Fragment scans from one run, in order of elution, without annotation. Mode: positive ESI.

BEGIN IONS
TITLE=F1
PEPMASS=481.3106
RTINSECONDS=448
107.082 38
138.091 46
163.075 52
172.113 39
198.114 39
209.124 45
227.127 82
255.135 39
282.161 41
325.210 63
362.723 50
403.316 39
433.387 39
448.361 38
461.327 45
463.319 46
466.395 100
479.352 59
END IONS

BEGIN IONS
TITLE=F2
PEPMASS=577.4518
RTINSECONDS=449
107.084 14
139.051 10
261.109 30
263.242 9
283.155 13
309.278 100
310.283 26
318.175 9
325.206 11
337.099 12
365.135 16
366.144 14
415.221 9
568.897 21
569.395 17
569.887 14
571.382 10
575.410 16
END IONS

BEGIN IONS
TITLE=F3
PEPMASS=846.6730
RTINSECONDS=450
99.040 7
125.093 6
134.093 7
177.107 7
232.045 7
283.264 100
284.268 26
285.275 7
339.234 7
435.264 8
446.267 9
459.363 8
509.232 7
811.050 7
829.588 12
830.612 8
842.444 6
843.593 13
END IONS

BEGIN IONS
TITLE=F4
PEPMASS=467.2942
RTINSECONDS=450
107.082 100
133.084 85
147.122 70
151.084 70
202.119 52
219.037 65
231.089 60
234.143 60
238.056 52
254.103 52
260.097 60
307.112 65
326.205 65
364.315 52
433.369 57
448.344 62
451.363 95
465.311 55
END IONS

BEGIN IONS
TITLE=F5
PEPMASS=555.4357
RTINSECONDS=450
95.085 9
119.087 11
133.085 17
149.130 7
298.309 7
309.279 100
310.282 34
337.109 8
338.209 8
382.035 7
429.289 8
515.180 7
538.895 7
546.884 41
547.396 12
547.890 15
553.431 8
553.742 7
END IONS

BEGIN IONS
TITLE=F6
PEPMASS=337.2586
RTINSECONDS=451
106.052 49
132.999 60
144.978 49
151.093 53
156.140 56
173.127 47
205.047 42
251.187 42
265.084 47
335.221 36
335.254 100
END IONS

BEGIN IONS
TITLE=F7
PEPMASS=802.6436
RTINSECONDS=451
98.910 4
107.084 4
117.095 5
121.067 4
177.115 4
243.216 5
283.263 100
284.266 23
289.292 4
344.220 5
365.134 7
373.756 5
624.374 4
654.334 5
749.102 5
785.561 10
786.560 6
799.337 6
END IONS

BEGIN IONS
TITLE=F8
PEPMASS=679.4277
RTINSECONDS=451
337.105 41
365.136 100
366.139 16
367.144 8
END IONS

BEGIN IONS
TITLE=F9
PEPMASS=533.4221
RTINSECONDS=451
121.101 8
133.083 12
177.112 9
241.109 7
309.279 100
310.287 21
353.305 11
435.369 24
452.397 50
453.398 25
457.348 63
524.873 45
525.376 34
525.874 12
526.380 9
527.351 25
527.853 12
531.363 8
END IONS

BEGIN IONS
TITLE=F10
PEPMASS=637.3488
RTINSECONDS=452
141.072 25
147.119 32
175.131 22
177.112 26
233.168 21
307.147 25
325.195 38
337.025 82
337.108 30
338.022 23
393.086 22
413.061 24
469.116 30
581.242 100
582.256 30
583.232 32
634.442 24
635.366 30
END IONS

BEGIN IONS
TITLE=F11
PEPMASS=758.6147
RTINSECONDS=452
133.086 7
283.262 100
284.268 24
285.271 9
353.212 6
365.136 14
741.533 12
742.543 9
747.011 5
755.535 8
755.604 5
756.025 10
757.042 4
END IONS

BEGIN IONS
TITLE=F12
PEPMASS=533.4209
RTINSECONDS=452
133.086 9
177.109 9
309.279 43
310.277 8
321.250 10
435.367 22
452.393 100
453.399 40
454.406 8
457.352 90
514.372 7
515.325 8
524.864 16
525.377 12
527.350 10
527.854 9
531.324 13
531.363 15
END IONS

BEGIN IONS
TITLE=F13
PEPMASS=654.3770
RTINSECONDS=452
98.069 11
163.020 11
337.021 47
337.104 100
338.032 10
338.106 23
391.335 11
393.085 11
422.096 10
504.313 10
511.293 10
581.245 10
618.575 10
637.303 64
638.305 45
639.318 12
639.449 10
652.382 10
END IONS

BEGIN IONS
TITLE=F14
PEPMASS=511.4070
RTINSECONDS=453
95.085 10
106.072 10
137.095 11
147.117 10
177.115 14
213.959 11
247.254 10
265.262 11
309.280 100
310.283 16
435.363 28
502.862 52
504.373 10
505.339 19
505.738 10
505.848 39
506.334 11
509.345 24
END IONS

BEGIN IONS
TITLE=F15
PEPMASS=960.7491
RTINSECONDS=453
133.080 5
177.113 5
259.164 5
309.277 100
310.279 21
337.107 5
943.648 10
944.649 5
END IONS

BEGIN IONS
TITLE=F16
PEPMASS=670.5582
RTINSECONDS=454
112.087 4
149.062 4
175.131 4
221.141 7
277.160 4
283.264 100
284.267 33
307.168 4
342.769 4
365.135 8
372.247 4
415.343 7
459.370 4
603.370 5
653.485 47
654.484 15
655.492 5
667.507 4
END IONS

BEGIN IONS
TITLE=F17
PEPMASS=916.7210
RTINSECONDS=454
95.087 6
133.083 7
229.927 6
309.279 100
310.278 29
311.284 5
312.283 5
321.927 16
341.937 5
433.947 5
453.950 5
543.949 5
545.971 8
565.962 7
677.979 13
789.993 9
899.640 12
900.634 7
END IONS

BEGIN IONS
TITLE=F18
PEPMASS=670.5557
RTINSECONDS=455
167.180 8
177.115 18
215.976 8
259.164 8
283.264 100
284.268 21
327.290 13
365.133 10
604.313 9
653.481 23
654.481 11
658.958 9
661.444 9
662.440 10
667.480 10
667.983 19
668.487 9
668.986 11
END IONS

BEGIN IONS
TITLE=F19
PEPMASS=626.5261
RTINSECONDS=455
177.107 4
223.063 4
250.818 4
283.263 100
284.267 32
309.192 6
317.707 4
341.787 4
415.340 4
462.335 4
545.400 11
609.458 33
610.460 13
611.468 5
END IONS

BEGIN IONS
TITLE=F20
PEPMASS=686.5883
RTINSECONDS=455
105.073 39
131.071 55
133.086 38
161.120 39
166.141 39
177.117 91
221.143 62
254.148 44
337.097 38
343.317 38
365.136 58
447.281 58
623.078 39
641.948 39
669.518 100
681.489 47
681.982 64
682.470 61
END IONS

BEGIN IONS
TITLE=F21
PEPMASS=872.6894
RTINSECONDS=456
95.084 5
97.107 4
163.153 4
309.278 100
310.282 23
855.602 15
857.605 9
END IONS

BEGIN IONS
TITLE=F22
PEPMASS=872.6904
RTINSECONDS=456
177.112 5
309.279 100
310.283 30
855.603 15
856.604 8
END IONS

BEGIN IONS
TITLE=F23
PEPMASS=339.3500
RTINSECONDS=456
111.080 4
144.104 4
149.133 4
154.137 4
156.993 4
163.076 13
195.173 6
209.198 5
233.232 4
256.196 4
303.314 8
321.315 9
337.104 100
END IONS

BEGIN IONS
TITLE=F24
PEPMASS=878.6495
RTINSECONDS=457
95.086 25
191.158 29
227.129 25
260.244 25
293.216 28
293.248 24
310.288 46
312.278 27
365.140 80
430.272 28
465.363 28
473.249 25
667.337 29
708.793 27
857.599 33
874.635 100
875.655 66
876.624 40
END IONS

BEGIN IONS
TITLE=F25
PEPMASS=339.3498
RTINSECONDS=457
105.032 9
135.120 5
163.071 7
303.305 10
337.105 100
END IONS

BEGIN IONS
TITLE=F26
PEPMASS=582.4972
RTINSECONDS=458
177.110 8
179.148 6
263.245 9
283.263 100
284.266 25
285.270 8
289.133 7
310.137 7
357.193 11
411.203 12
415.336 6
501.375 20
502.387 10
538.363 7
563.498 7
565.428 32
566.427 9
579.388 6
END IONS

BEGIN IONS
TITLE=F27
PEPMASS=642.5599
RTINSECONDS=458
109.108 41
232.139 48
233.078 45
239.093 48
363.790 46
365.134 62
391.281 70
527.396 92
561.377 100
607.394 44
625.485 86
626.490 100
627.498 42
636.959 56
637.451 62
637.945 49
639.391 55
639.459 39
END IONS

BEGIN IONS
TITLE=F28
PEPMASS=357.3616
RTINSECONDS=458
105.034 42
125.095 7
135.116 5
163.076 100
164.079 8
181.163 6
213.185 4
233.221 4
237.259 4
251.240 7
265.255 6
303.307 8
321.318 16
322.322 8
331.214 7
355.282 7
END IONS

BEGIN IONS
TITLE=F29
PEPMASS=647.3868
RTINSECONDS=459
142.938 24
243.121 19
250.118 29
265.104 36
310.161 24
337.106 77
347.242 24
375.291 21
527.391 100
528.393 38
567.445 35
602.418 40
603.416 20
607.419 37
625.435 38
626.434 24
644.479 29
645.444 25
END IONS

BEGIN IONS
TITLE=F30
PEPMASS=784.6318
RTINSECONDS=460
109.110 6
117.054 8
123.119 5
133.083 7
134.088 7
140.122 5
177.113 6
309.279 100
310.281 36
311.290 9
327.196 8
335.296 5
337.110 7
353.303 8
460.345 5
767.554 27
768.553 20
769.552 12
END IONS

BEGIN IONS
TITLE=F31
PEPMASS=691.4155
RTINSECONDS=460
107.012 12
142.939 13
143.110 13
239.088 16
265.098 18
283.105 18
283.137 12
347.251 19
435.301 19
455.342 14
550.341 13
571.420 100
572.422 28
589.421 19
590.433 19
591.437 30
688.489 16
689.476 18
END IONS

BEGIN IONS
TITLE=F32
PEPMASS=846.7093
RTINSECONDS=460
159.138 49
165.092 25
173.154 60
174.152 43
231.196 100
233.109 27
233.175 39
289.232 56
301.093 26
307.246 28
347.285 34
353.217 25
503.345 28
509.351 36
683.650 27
765.549 31
829.611 71
830.610 28
END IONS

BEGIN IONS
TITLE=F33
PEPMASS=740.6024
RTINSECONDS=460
133.086 5
221.134 5
309.279 100
310.283 16
723.520 17
724.528 10
736.395 5
737.394 9
END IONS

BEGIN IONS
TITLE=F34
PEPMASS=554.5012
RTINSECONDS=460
133.088 12
159.120 7
172.111 8
177.111 18
178.109 8
221.143 16
257.171 7
265.161 8
299.295 10
301.176 8
327.201 18
328.212 14
343.323 21
414.779 7
506.320 8
537.435 100
538.440 30
539.438 11
END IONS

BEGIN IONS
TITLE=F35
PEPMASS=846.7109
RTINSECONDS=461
117.092 31
173.152 100
175.133 25
189.146 25
231.195 89
289.238 65
331.110 26
337.168 26
347.270 33
348.406 30
365.135 31
384.257 25
542.390 41
581.445 28
766.520 26
830.626 40
844.078 25
845.130 24
END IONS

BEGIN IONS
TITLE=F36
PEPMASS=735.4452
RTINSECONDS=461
112.047 10
135.119 10
149.064 10
239.082 14
254.141 15
287.191 11
293.222 11
309.122 10
309.277 38
315.185 10
329.300 11
361.754 11
607.920 11
615.443 100
616.446 46
633.445 20
634.448 18
723.534 19
END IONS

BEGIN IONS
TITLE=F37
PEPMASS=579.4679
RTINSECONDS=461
133.083 42
157.088 28
231.140 29
309.200 26
309.274 48
313.190 27
365.137 27
393.320 26
399.312 28
435.210 26
441.303 30
561.369 31
570.917 100
571.410 58
573.891 51
574.379 34
576.435 56
577.416 67
END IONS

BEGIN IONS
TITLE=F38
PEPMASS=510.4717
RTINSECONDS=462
111.046 8
133.087 26
177.112 12
211.242 8
217.152 8
260.173 9
261.214 8
283.176 31
299.294 37
343.320 11
450.339 8
450.385 9
453.333 11
485.809 9
493.353 9
493.408 100
494.415 26
507.332 11
END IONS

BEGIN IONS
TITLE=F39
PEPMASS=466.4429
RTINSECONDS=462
133.083 23
157.090 5
177.112 25
196.124 7
221.138 8
239.149 64
240.155 6
255.268 8
299.291 13
343.281 6
344.339 7
405.360 11
413.347 8
416.279 6
449.383 100
450.387 38
451.389 13
452.398 7
END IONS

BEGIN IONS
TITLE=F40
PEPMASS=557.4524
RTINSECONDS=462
133.086 35
151.076 20
252.167 23
254.145 19
281.043 26
285.011 23
299.064 21
371.103 42
372.105 29
373.100 44
430.296 22
537.336 20
548.900 100
549.406 64
550.398 33
551.360 31
551.889 54
554.459 29
END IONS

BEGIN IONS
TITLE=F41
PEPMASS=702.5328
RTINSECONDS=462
105.033 7
132.083 7
146.077 8
151.076 8
159.103 8
163.076 32
277.166 8
309.202 8
309.281 7
320.178 8
343.154 17
354.328 8
365.136 100
365.306 9
525.420 7
601.910 9
682.443 8
700.514 12
END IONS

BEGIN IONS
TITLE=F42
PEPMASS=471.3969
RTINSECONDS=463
126.131 45
135.112 36
171.118 35
180.102 35
187.149 42
219.210 41
227.171 38
231.210 38
232.221 45
277.142 65
307.189 45
313.215 38
389.371 39
423.387 36
425.341 100
437.374 36
451.392 49
453.332 52
END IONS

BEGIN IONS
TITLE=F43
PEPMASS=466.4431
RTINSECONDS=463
89.058 7
133.085 11
135.107 8
145.026 8
177.115 11
239.151 56
240.150 7
250.164 7
267.176 7
269.217 7
299.294 19
355.245 7
390.229 7
421.356 9
430.296 8
449.379 100
450.386 26
451.393 10
END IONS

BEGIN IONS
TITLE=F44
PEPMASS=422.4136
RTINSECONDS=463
107.088 4
133.085 10
134.092 6
141.162 6
151.097 9
177.115 6
187.152 5
195.123 64
196.128 5
212.256 4
255.271 6
377.339 6
403.335 4
405.357 100
406.362 24
407.368 6
END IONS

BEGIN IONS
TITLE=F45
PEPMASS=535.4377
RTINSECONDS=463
102.067 10
133.084 13
177.110 20
232.139 9
333.190 13
406.239 9
427.303 11
493.330 25
505.362 10
525.273 9
526.883 100
527.387 56
527.885 41
528.402 11
529.365 15
529.866 15
533.372 11
533.897 9
END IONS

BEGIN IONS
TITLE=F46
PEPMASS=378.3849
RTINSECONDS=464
107.070 11
121.102 6
133.085 40
139.152 7
141.163 7
150.977 6
151.096 100
152.099 10
177.115 7
203.026 6
339.184 14
347.212 7
357.197 8
361.332 82
362.335 27
363.336 8
376.209 9
376.284 7
END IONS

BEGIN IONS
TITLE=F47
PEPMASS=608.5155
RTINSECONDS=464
195.108 5
283.267 4
291.270 6
295.188 6
309.280 100
310.280 21
311.287 4
365.134 5
441.370 6
591.446 31
592.452 9
END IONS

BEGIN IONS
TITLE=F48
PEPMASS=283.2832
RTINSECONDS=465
107.087 28
109.100 29
111.117 22
121.102 31
123.117 24
125.097 34
135.117 42
139.112 58
149.132 45
153.129 39
163.147 55
177.162 31
181.161 24
191.177 36
195.172 30
247.242 100
248.245 56
265.254 80
END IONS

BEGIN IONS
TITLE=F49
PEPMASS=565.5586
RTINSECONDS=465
129.091 10
139.112 9
199.171 14
227.202 7
247.242 20
248.244 9
265.253 100
266.256 23
283.262 51
284.266 18
309.279 74
310.281 13
529.496 14
531.500 7
547.420 15
547.505 15
548.420 8
563.406 9
END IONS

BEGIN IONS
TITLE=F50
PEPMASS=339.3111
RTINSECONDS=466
163.074 6
337.105 100
END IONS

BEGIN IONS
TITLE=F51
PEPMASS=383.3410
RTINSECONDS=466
107.051 60
133.000 44
135.117 46
143.982 46
148.013 48
165.163 40
169.018 50
188.015 52
201.016 63
201.168 44
203.023 42
245.226 50
247.241 65
258.234 40
336.154 40
341.183 90
360.198 40
381.295 100
END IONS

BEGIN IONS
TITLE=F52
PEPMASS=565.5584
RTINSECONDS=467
95.085 16
121.102 14
171.136 15
177.159 13
241.215 14
247.240 30
265.252 97
266.257 24
283.173 11
283.263 60
284.267 15
309.279 100
310.284 17
311.287 12
327.203 14
547.419 22
547.513 29
548.511 12
END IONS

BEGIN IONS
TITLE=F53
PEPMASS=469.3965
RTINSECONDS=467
133.085 11
177.109 11
283.327 9
295.694 9
313.306 10
340.206 15
348.718 12
351.201 18
392.337 12
437.320 10
460.849 100
461.350 47
462.349 9
463.326 48
463.827 22
464.332 22
466.320 9
467.343 11
END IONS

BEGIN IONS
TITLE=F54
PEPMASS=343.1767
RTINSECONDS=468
105.033 27
106.036 6
163.075 100
164.078 6
340.392 7
341.398 15
END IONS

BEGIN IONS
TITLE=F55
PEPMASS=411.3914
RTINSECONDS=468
91.056 50
123.119 50
130.085 50
135.121 50
147.112 59
147.129 52
151.147 50
163.113 55
191.180 95
214.069 55
215.183 59
227.199 100
269.195 57
279.180 59
281.226 57
282.237 55
394.334 57
396.420 89
END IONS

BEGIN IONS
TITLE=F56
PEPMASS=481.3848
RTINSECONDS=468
112.085 39
125.097 32
133.084 44
141.114 59
151.045 32
172.108 23
217.053 23
217.138 24
227.136 52
227.201 26
249.096 36
262.127 24
267.983 27
327.207 26
373.353 24
465.386 24
479.332 100
479.829 27
END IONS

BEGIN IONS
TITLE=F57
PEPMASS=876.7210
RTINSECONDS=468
133.083 64
135.117 29
153.084 24
166.071 24
192.149 31
196.066 26
314.312 41
353.225 35
397.247 24
467.345 37
477.339 43
478.332 29
546.380 24
631.444 26
859.625 100
860.642 67
873.515 28
873.575 29
END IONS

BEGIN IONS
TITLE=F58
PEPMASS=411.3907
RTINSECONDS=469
105.037 80
107.086 73
120.098 93
122.067 77
133.072 73
143.086 83
145.104 87
147.078 77
155.988 80
157.100 77
167.144 80
257.184 100
279.173 83
327.265 83
339.212 77
383.229 90
393.354 97
396.427 80
END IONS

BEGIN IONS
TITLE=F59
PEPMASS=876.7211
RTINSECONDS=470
105.033 74
133.084 74
177.113 74
188.108 68
194.127 68
201.013 76
265.162 74
271.097 100
309.283 68
379.219 79
409.154 71
523.352 91
530.381 68
626.124 79
859.640 94
860.620 82
861.655 91
873.574 76
END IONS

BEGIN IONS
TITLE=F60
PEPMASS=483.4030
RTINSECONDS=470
98.105 28
101.093 23
137.137 25
141.111 59
161.103 28
171.103 24
172.105 48
189.119 47
227.127 100
239.233 52
263.158 25
268.149 25
319.062 25
341.725 25
372.190 34
435.369 93
445.367 49
481.368 88
END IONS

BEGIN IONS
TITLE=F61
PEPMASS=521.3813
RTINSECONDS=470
115.058 10
125.096 10
171.100 9
227.129 99
228.130 33
228.164 9
245.139 100
246.137 24
269.701 10
309.276 12
313.274 50
314.274 30
315.282 10
483.369 99
484.370 91
485.378 21
507.412 14
518.358 10
END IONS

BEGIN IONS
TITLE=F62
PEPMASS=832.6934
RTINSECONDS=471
97.103 10
111.116 9
133.089 25
176.145 9
177.111 31
221.138 10
243.170 13
245.142 12
267.182 10
298.745 9
365.127 10
393.293 11
483.366 13
491.346 11
523.360 30
727.547 13
815.610 100
816.608 39
END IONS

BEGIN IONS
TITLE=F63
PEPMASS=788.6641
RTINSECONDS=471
133.085 36
177.111 20
221.136 22
265.166 23
279.103 12
313.311 21
314.319 18
353.214 20
365.137 28
381.295 14
397.246 22
441.267 12
445.305 11
547.334 14
771.582 100
772.587 81
773.581 12
774.592 12
END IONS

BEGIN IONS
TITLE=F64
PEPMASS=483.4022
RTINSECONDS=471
91.051 25
105.067 28
107.092 25
109.100 24
112.091 30
125.099 33
137.060 24
141.116 45
155.180 28
221.143 25
227.126 74
227.159 31
229.111 25
335.334 25
436.367 38
445.371 38
464.415 25
481.362 100
END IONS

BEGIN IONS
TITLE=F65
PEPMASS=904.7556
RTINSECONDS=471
116.120 52
173.153 100
231.192 92
233.179 46
290.247 43
297.283 41
307.237 41
325.185 39
337.095 69
346.205 43
349.215 49
389.242 39
425.296 39
465.334 46
562.332 41
571.373 41
586.288 41
887.676 52
END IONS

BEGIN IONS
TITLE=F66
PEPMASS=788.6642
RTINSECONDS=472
111.115 12
117.089 12
133.084 21
161.119 9
177.112 14
221.140 12
225.255 11
309.192 13
313.308 16
314.313 11
337.097 11
357.336 13
358.331 10
365.133 13
441.291 12
771.581 100
772.587 52
773.581 20
END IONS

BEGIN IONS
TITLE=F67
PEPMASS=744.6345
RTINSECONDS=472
115.107 8
133.085 18
155.177 13
158.124 10
161.035 10
177.111 8
187.155 9
221.142 16
313.307 19
337.102 22
357.334 16
358.336 10
488.236 9
503.310 28
727.555 100
728.554 32
729.561 12
742.520 11
END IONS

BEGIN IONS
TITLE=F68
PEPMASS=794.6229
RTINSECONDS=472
105.035 23
215.118 24
233.079 25
313.162 21
315.310 22
365.134 48
367.132 31
449.326 49
451.316 23
485.310 22
541.830 24
588.490 24
711.542 23
790.607 100
791.523 24
791.610 68
792.515 31
792.553 26
END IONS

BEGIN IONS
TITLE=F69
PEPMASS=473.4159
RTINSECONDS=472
97.101 6
123.117 9
127.149 7
132.104 7
137.098 7
139.004 7
143.070 6
217.141 24
239.234 18
247.129 6
309.280 7
313.275 44
314.280 8
383.361 7
455.373 100
456.378 30
457.381 9
471.361 10
END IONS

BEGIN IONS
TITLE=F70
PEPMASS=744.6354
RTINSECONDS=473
117.092 6
133.085 31
177.112 26
221.137 9
225.258 6
265.163 7
309.195 10
313.311 18
314.312 8
337.102 9
353.215 15
357.335 21
401.366 6
441.265 6
503.309 13
727.557 100
728.561 47
729.567 7
END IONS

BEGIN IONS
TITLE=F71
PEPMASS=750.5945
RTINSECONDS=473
157.128 21
179.113 19
226.258 18
233.172 21
298.728 19
299.274 21
337.106 26
365.133 26
368.257 19
419.209 18
433.314 20
505.345 17
530.871 19
566.418 20
574.404 19
746.592 74
747.595 100
748.603 34
END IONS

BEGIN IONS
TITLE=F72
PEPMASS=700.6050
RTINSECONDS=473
105.033 14
133.086 22
177.113 18
178.108 14
199.123 11
221.132 16
265.162 13
313.312 17
353.220 12
357.339 14
359.343 10
371.226 14
401.230 12
459.278 25
681.478 11
683.531 100
684.536 60
685.537 13
END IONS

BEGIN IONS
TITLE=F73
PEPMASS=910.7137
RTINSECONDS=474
141.112 29
173.160 29
229.102 29
233.171 31
397.146 28
449.322 47
455.342 28
485.368 28
649.486 43
737.491 29
741.763 32
750.577 29
796.501 32
906.718 93
907.577 33
907.705 100
908.703 44
908.903 32
END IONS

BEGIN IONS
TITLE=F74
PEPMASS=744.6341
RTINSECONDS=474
109.104 30
133.085 39
163.079 36
175.132 31
177.111 72
282.164 31
309.188 44
337.100 58
354.226 35
357.331 43
365.136 40
384.288 30
405.310 41
427.147 30
474.798 34
709.494 38
727.559 100
728.551 55
END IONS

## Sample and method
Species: Homo sapiens
Mass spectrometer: maXis
Preparation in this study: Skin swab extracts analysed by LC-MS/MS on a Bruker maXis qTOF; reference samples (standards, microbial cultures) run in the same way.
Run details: material: skin swab
Title: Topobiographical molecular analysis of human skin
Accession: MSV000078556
